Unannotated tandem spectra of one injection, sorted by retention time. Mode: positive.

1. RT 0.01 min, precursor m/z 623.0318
311.9511 11
331.9568 16
354.9419 9
393.9725 22
395.9714 12
413.9777 13
415.9725 24
455.9901 17
475.9957 24
477.9888 35
540.0068 100
541.0121 23
558.0190 31
623.0303 83

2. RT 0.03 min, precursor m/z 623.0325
125.9933 12
289.9434 9
353.9620 11
393.9709 19
413.9778 13
415.9708 13
455.9892 19
475.9919 22
477.9905 30
540.0074 100
540.0824 8
541.0150 16
558.0151 33
623.0339 86

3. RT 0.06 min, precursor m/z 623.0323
269.9419 17
331.9516 26
351.9587 10
393.9753 28
413.9796 15
415.9756 16
455.9866 23
475.9964 15
476.9955 12
477.9886 51
540.0051 100
541.0100 21
558.0143 40
623.0317 77

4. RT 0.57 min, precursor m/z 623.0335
331.9549 13
336.9539 10
351.9555 11
413.9815 17
415.9737 11
433.9798 10
455.9919 20
457.9790 10
475.9971 19
477.9917 47
478.9892 10
540.0078 100
558.0184 40
623.0321 80

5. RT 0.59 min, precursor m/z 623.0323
267.9352 11
331.9586 14
351.9630 22
393.9694 14
413.9774 10
415.9742 11
455.9897 29
456.9837 11
475.9924 14
477.9931 29
540.0078 100
541.0102 19
558.0184 36
623.0336 97

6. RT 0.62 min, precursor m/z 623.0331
289.9417 12
331.9532 17
333.9481 14
373.9663 12
393.9702 22
398.9607 12
413.9774 20
415.9736 30
455.9901 25
475.9961 32
477.9871 52
540.0099 100
558.0168 45
623.0328 81

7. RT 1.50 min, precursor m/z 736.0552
115.0384 14
327.0051 12
344.0739 12
446.9017 10
476.9188 13
482.6575 12
492.0704 11
538.7717 11
575.8102 12
582.7763 10
613.7254 10
644.0084 100
645.0094 22
646.0033 10

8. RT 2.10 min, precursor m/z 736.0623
115.0371 14
510.8638 13
551.9041 9
563.8199 11
590.8616 10
607.8796 10
608.6689 12
608.7769 12
614.4450 11
642.8219 10
644.0118 100
644.0687 17
645.0140 36
646.0027 10

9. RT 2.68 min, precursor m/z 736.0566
115.0384 26
132.9850 16
477.8136 9
512.6983 14
550.7604 12
564.8728 8
566.7121 13
581.7787 8
622.0328 9
643.8149 9
644.0132 100
644.7079 8
645.0116 18
646.1118 8

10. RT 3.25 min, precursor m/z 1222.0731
75.9588 10
118.1604 9
200.9427 10
301.0731 100
302.0797 15
303.0699 20
580.1594 10
776.6821 5
872.9273 10
893.6160 7
943.9776 7
1058.6505 5
1073.2140 7
1073.9304 8

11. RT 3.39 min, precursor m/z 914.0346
234.0609 8
243.8846 10
263.8631 9
293.0165 100
294.0143 15
295.0112 19
312.0191 8
314.9889 9
644.0099 14
644.9912 7
646.0670 9
670.8044 7
699.2672 7
756.9218 8

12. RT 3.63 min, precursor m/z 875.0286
130.0182 2
279.0616 2
285.0219 6
286.0199 2
287.0202 4
307.0035 100
308.0056 14
309.0016 31
310.0064 6
311.0051 2
325.0131 3
328.9990 2
624.9860 3
626.9872 2

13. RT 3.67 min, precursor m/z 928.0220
202.8409 9
307.0045 100
308.0077 20
308.9987 27
310.0058 9
328.9869 9
425.8999 9
608.9727 9
624.9855 15
643.9942 14
644.0292 14
724.8974 9
924.0119 19
924.9891 10

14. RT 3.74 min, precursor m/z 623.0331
125.9930 9
331.9550 12
393.9720 15
413.9818 14
415.9745 9
416.9617 9
455.9885 24
457.9794 15
475.9944 22
477.9951 19
540.0067 100
541.0110 19
558.0130 24
623.0317 83

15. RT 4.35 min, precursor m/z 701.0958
311.0793 6
333.0649 62
334.0648 12
335.0638 6
335.0899 4
347.6562 4
355.0453 100
356.0475 23
357.0452 14
385.0506 7
387.0443 6
659.1032 5
664.1072 4
681.0771 6

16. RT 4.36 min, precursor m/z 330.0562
84.0808 95
98.9904 97
124.1153 100
140.0121 85
145.9686 63
177.0087 79
184.9424 100
188.9623 71
201.0498 66
202.1082 74
217.0031 75
224.9367 81
239.0195 74
256.9503 78

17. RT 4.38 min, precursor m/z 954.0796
311.0785 9
333.0652 100
334.0675 24
335.0582 14
336.0645 8
389.0531 8
403.1645 9
557.8835 7
636.7931 8
640.8325 9
642.5950 8
697.0239 7
740.0301 7
754.6534 9

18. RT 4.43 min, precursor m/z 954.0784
223.7607 12
240.0133 13
331.9993 15
333.0636 100
334.0781 15
335.0718 13
349.0476 15
502.2649 12
641.9403 12
683.6331 13
684.8342 12
791.9189 11
794.1805 11
812.9330 11

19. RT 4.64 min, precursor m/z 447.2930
120.0565 11
120.0783 10
206.1125 11
228.9795 15
250.7996 11
280.9908 10
295.7853 12
317.0886 11
318.8361 10
336.8813 10
339.2278 14
401.2391 13
411.9934 12
447.2939 100

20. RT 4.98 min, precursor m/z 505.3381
47.9770 11
115.0565 15
117.0717 9
129.1075 11
166.1725 13
208.0978 9
278.1903 12
280.0452 10
321.8388 9
362.9579 11
372.0808 13
389.0531 10
499.4487 13
505.3361 100

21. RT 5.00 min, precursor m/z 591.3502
91.0526 3
105.0702 4
117.0685 6
155.0859 3
191.0889 3
207.1154 2
220.1182 2
233.1352 21
234.1405 6
278.1916 100
279.1949 38
280.1998 3
300.9138 2
301.0219 3

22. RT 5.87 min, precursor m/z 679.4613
151.0057 10
203.0874 9
228.9828 13
290.1378 10
307.0148 9
318.8648 9
352.2454 10
429.1925 11
473.8943 9
509.4860 9
541.0035 9
601.0090 12
622.1119 11
679.4636 100

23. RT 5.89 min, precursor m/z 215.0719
68.0327 18
100.9443 23
113.9654 19
129.0715 20
131.0051 25
132.0790 19
141.0775 27
156.0835 17
160.8503 22
165.0779 23
184.1133 100
203.0110 28
204.1427 20
212.1108 73

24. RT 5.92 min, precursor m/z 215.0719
83.9843 22
84.9929 20
88.9731 21
118.9960 17
123.0789 19
126.9618 18
135.9193 30
144.9881 21
156.0784 35
184.1128 90
198.0790 18
201.0613 25
212.0480 18
212.1093 100

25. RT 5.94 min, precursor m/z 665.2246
268.0968 12
336.1208 58
337.1208 9
351.1154 6
352.0962 100
353.0999 47
354.0995 19
356.0944 9
390.1203 6
406.0680 7
413.0713 6
446.0157 9
505.9915 7
524.4678 7

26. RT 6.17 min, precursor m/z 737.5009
115.0342 7
119.0980 6
120.9644 6
184.0695 8
233.1780 8
332.1697 7
475.2799 6
512.9825 6
564.4955 6
644.0179 25
645.0157 9
677.0331 9
727.9460 7
737.5027 100

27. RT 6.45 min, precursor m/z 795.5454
89.0631 10
102.0195 9
117.0804 9
135.0308 11
151.0100 9
231.0569 9
233.1738 8
239.1612 8
284.1922 10
369.4019 8
496.9778 9
575.1196 9
619.2293 8
795.5452 100

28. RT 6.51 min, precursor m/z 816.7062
97.1009 12
98.1064 11
101.9694 14
107.9625 16
125.1407 18
135.1186 16
136.1581 15
184.0754 100
185.0724 12
322.1780 12
352.2304 11
385.1660 18
475.9996 12
783.0056 12

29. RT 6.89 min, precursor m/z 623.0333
331.9603 16
351.9573 41
352.9558 23
353.9528 26
393.9746 35
415.9749 27
455.9969 22
475.9969 47
477.9906 46
478.9894 16
540.0085 83
541.0131 23
558.0149 44
623.0331 100

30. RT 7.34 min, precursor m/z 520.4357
85.1028 4
115.0394 6
183.2137 7
198.9779 9
240.1272 6
242.2861 100
243.2914 20
244.2912 6
262.9144 6
301.0908 6
301.1439 14
322.3239 8
356.7812 9
517.3404 5

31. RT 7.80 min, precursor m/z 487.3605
88.0511 11
138.9065 11
192.9591 10
228.9796 8
232.9552 10
241.0215 10
242.1306 11
246.9956 8
256.9823 9
282.2218 9
286.6841 9
414.4908 10
426.0270 9
487.3609 100

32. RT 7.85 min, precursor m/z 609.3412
104.1087 40
105.1167 14
164.9400 11
184.0759 21
198.8521 13
249.0683 12
291.1579 11
323.2709 11
340.2945 14
364.1448 12
395.2852 12
575.3059 13
577.5203 12
609.3396 100

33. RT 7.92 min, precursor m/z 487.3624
89.0613 10
121.1022 9
187.0655 8
189.1621 10
197.1067 6
224.9311 7
256.0370 8
261.9455 11
274.1326 6
321.9891 9
332.1554 8
367.1705 11
435.1308 7
487.3621 100

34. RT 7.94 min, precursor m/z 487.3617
136.0678 13
144.1016 9
159.1255 8
188.8615 8
200.8727 5
241.1360 10
255.0107 5
264.8039 6
302.1754 5
304.9843 7
369.4214 8
379.2051 10
416.1645 5
487.3609 100

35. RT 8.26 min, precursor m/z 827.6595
104.1103 7
149.9681 6
165.0012 7
184.0746 100
185.0743 11
263.2565 6
264.2693 12
351.1494 7
366.1389 6
551.5544 6
577.5057 8
630.6026 6
640.5968 6
687.6141 7

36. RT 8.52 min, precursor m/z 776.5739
86.0996 11
135.1138 12
165.1618 12
184.0744 100
185.0748 21
264.2777 13
265.2531 12
383.2717 12
489.3315 12
693.9686 13
758.5632 12
759.5592 12
759.6852 11
774.5485 16

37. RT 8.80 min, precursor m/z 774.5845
109.0994 9
184.0758 100
184.1164 8
218.9256 8
264.8296 8
363.1856 8
379.2668 8
486.2899 8
535.5706 8
575.5442 9
634.5789 11
634.6439 8
693.9791 8
774.5744 15

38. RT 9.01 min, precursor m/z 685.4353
95.0879 12
163.1525 11
164.0143 9
175.1351 9
184.0758 18
189.1071 9
312.1558 10
408.9044 11
462.7950 10
490.6650 10
498.2835 11
554.3361 10
589.5334 10
685.4356 100

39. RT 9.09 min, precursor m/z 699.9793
117.0936 8
139.0260 7
164.0108 6
175.1334 12
179.0936 6
184.0755 100
185.0696 6
186.1252 6
277.2116 6
314.2104 7
563.5133 7
603.5373 11
605.5508 10
698.4627 8

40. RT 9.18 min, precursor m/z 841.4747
126.0606 12
142.1228 12
184.0748 100
185.0778 18
192.0048 11
206.0595 12
264.2686 11
305.9781 38
477.1794 15
492.1654 13
741.5558 15
779.6043 13
825.6664 12
837.6629 14

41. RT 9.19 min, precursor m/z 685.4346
86.0978 11
133.0882 14
157.1255 12
171.1081 11
177.1118 13
184.0729 23
216.9270 12
233.1767 12
318.2188 12
552.3198 15
563.3649 12
563.4660 15
671.4787 11
685.4341 100

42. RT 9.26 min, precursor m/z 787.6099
86.0978 4
124.9978 5
133.1043 4
147.9857 3
164.0127 5
184.0751 100
185.0786 15
349.9544 4
603.5278 4
605.5504 12
645.5068 4
649.5056 4
785.5797 4
787.6107 7

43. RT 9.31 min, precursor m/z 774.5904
62.0370 7
116.0845 7
166.0933 8
184.0756 100
185.0766 18
195.0108 7
251.2030 7
264.2710 15
457.3721 7
575.5107 9
631.5653 9
633.5822 13
634.5806 11
774.5829 9

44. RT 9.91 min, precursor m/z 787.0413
117.0923 18
172.1266 7
184.0754 100
186.1229 13
233.1728 14
234.1834 9
605.5459 15
687.6226 7
689.6470 11
725.5695 15
782.5593 8
783.5751 29
784.5779 14
787.0395 10

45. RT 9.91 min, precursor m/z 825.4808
104.1083 14
164.0095 12
184.0756 70
206.0594 27
264.2651 24
289.9856 13
305.9818 100
306.9881 15
459.3172 13
540.4814 12
666.4849 12
695.1110 12
725.5631 19
825.4816 16

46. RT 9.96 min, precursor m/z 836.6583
86.0997 11
111.0452 11
175.1337 14
184.0755 100
185.0790 21
234.1857 10
267.9994 10
271.1456 10
283.9897 12
573.2667 10
776.6107 17
834.6669 15
834.7626 11
836.6594 57

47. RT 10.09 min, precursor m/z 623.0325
264.2681 71
265.2747 28
292.9272 18
367.2960 29
415.9780 16
455.9920 29
476.0054 29
477.9873 62
478.0445 16
540.0069 100
541.0187 18
558.0194 20
620.5242 19
623.0347 93

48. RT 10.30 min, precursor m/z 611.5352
96.0889 21
115.0890 43
116.0910 23
133.0975 28
223.2093 26
239.2443 22
281.2910 30
309.3277 23
310.3090 38
373.3055 22
441.3184 24
567.4135 23
609.3354 100
611.5406 33

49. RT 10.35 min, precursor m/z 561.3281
120.0797 15
139.0753 18
164.1163 16
282.2823 68
299.3085 40
309.3262 31
310.3121 100
327.3374 40
515.3170 17
558.3585 17
558.4571 17
559.3794 49
559.5221 44
561.3253 56

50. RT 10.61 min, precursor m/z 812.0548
87.0455 30
184.0736 100
200.1208 88
203.1289 26
215.1477 18
229.1388 32
258.1575 27
616.6075 41
617.6324 24
634.6117 35
635.6160 32
796.6599 23
808.5733 46
809.5886 25

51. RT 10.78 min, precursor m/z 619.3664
125.9938 35
127.9987 35
141.0891 40
187.0136 38
226.9702 36
252.2656 50
455.9764 51
469.4387 33
474.4350 34
477.9935 39
540.0111 100
555.6699 35
558.0121 61
619.3718 100

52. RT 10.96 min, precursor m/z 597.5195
95.0841 12
109.1014 12
115.0890 53
133.1003 12
190.9074 13
250.2533 14
264.2711 100
265.2736 50
277.2646 12
282.2821 35
323.2721 39
359.2946 13
495.2066 12
578.5663 18

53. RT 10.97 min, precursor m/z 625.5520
114.0608 21
115.0885 32
123.1031 20
144.0799 18
264.2732 24
286.0045 20
351.2969 27
369.3139 28
413.9756 21
478.9965 22
622.0313 100
622.1284 18
623.0373 46
624.0315 23

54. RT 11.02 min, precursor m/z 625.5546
115.0890 13
132.0997 12
141.0730 13
228.9801 13
264.2711 26
311.2968 13
351.3060 27
475.9986 18
540.0048 22
541.0055 15
622.0275 100
622.6186 18
623.0311 47
624.0390 21

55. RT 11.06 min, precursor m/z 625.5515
115.0867 22
121.0981 9
159.0856 10
184.9025 9
264.2701 28
337.2874 10
338.3543 10
347.3127 10
351.2972 12
352.2997 12
369.3120 18
608.5383 10
622.0308 100
623.0279 19

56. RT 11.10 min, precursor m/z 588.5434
123.0792 11
123.1189 13
165.0704 10
216.9217 12
234.0431 11
299.9647 12
314.2005 10
322.1999 10
429.1436 10
463.1897 11
509.9130 10
566.7421 13
586.5416 14
588.5498 100

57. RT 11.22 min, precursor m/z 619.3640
121.1041 22
264.2697 55
311.9465 29
415.9753 32
475.9883 31
477.9945 37
494.0047 33
539.9991 61
554.3907 22
573.3701 33
616.5792 22
617.4241 24
617.5787 42
619.3648 100

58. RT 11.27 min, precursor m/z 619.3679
95.0900 38
252.2679 27
252.9674 26
262.2506 48
264.2736 25
269.9427 29
309.9512 27
455.9862 25
475.9900 31
477.9856 29
540.0005 55
540.0079 32
558.0286 44
619.3725 100

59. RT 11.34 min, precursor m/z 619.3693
99.9960 29
137.0716 32
158.1269 32
176.0691 28
262.2558 29
265.2780 43
329.3328 31
331.9642 37
349.2928 29
477.7807 30
527.3599 28
540.0008 66
567.4860 30
619.3702 100

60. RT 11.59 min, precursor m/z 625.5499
115.0880 21
136.8433 14
237.2236 15
249.1373 16
351.3048 24
356.7291 14
369.3175 18
497.1022 14
525.3521 13
608.5471 13
622.0309 100
623.0394 42
624.0349 13
625.5488 86

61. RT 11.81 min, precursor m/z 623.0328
115.0885 60
147.9978 23
175.1465 21
186.1232 20
203.1336 23
244.1701 25
351.2984 38
369.3130 47
387.3245 28
564.3818 19
619.3664 26
620.3644 40
621.4210 24
623.0350 100

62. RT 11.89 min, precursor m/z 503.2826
127.0646 15
184.8909 18
230.9960 15
241.1075 17
277.3404 18
334.3101 15
354.2023 15
357.2504 16
365.3664 17
399.2304 34
457.2770 23
458.2897 15
461.0089 14
503.2809 100

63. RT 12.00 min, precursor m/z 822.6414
117.0976 11
120.9688 13
159.1179 11
177.1173 11
260.1693 13
261.1706 11
264.2655 11
309.1920 16
413.7790 13
603.2672 12
628.5887 17
649.4163 12
732.3236 12
822.6407 100

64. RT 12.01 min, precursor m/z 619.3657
175.1333 18
228.2131 22
289.9343 19
351.9541 25
352.9505 18
391.9325 19
455.9995 23
540.0074 42
559.0016 17
573.3622 32
574.3662 23
616.5141 23
617.3967 22
619.3669 100

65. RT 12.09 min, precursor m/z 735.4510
95.8572 15
109.1036 21
164.0114 42
184.0776 100
366.1353 15
479.3496 14
501.9405 16
557.4293 14
575.5010 39
597.4870 17
598.4827 14
695.4626 27
733.4736 15
735.4550 47

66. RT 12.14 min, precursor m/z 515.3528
120.0891 9
216.9210 9
227.0433 9
233.0672 9
243.2173 11
256.2655 9
283.2607 9
299.1931 12
301.1734 10
350.8397 9
363.7934 10
371.1801 13
406.0592 10
515.3553 100

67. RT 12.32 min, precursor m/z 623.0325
115.0878 55
210.9123 35
237.2240 49
246.8868 38
261.1807 37
351.2950 61
352.2873 48
369.3139 100
371.1506 31
619.3750 51
620.3665 50
620.5856 35
621.3627 37
623.0356 73

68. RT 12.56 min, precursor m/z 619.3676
264.2638 13
291.9182 11
309.9501 22
360.0595 11
365.3064 14
413.0880 12
478.0077 15
478.9796 12
540.0126 35
550.9899 13
558.0182 13
573.3535 13
612.5846 11
619.3683 100

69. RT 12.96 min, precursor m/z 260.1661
129.0557 12
146.0607 36
147.0694 53
175.0630 100
176.0655 33
177.0735 12
184.0813 11
186.0567 24
188.0714 40
189.0761 15
200.1097 11
202.0914 13
207.0527 12
260.1674 67

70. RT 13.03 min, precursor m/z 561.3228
96.9266 18
214.1807 16
260.1305 17
278.2584 17
330.8520 16
355.0074 15
461.1671 16
502.0687 15
516.3190 16
558.5317 18
558.5645 18
559.3853 36
559.5214 54
561.3277 100

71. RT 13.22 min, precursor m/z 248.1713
83.0633 10
107.0618 23
123.0812 7
124.0888 100
125.0893 11
126.1367 9
148.0882 18
149.0349 6
165.1166 11
189.1182 8
204.1199 6
229.2296 6
232.1097 6
232.2067 10

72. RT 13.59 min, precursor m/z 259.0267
84.0826 15
98.9748 19
100.9907 15
112.9942 32
116.9374 13
116.9903 12
131.0020 100
132.0034 13
143.0533 12
149.0137 36
160.0267 13
190.9458 13
193.9682 12
223.0475 13

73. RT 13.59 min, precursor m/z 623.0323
125.9944 17
290.9290 11
331.9604 13
353.9578 12
393.9735 12
413.9770 13
415.9733 11
455.9940 18
457.9785 11
475.9974 27
477.9894 46
540.0071 89
558.0148 45
623.0311 100

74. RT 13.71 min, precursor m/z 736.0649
115.0391 22
147.0804 15
184.0758 17
284.1787 17
377.0207 15
408.2819 15
447.5160 16
523.5035 14
537.7853 19
546.8631 17
603.7358 16
628.2796 15
644.0121 100
645.0176 35

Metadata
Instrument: maXis
Preparation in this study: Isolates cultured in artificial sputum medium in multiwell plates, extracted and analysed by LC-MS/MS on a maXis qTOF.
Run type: pooled QC
Title: CF Strains ASM Media
Tags: Cystic Fibrosis, isolates, pathogen
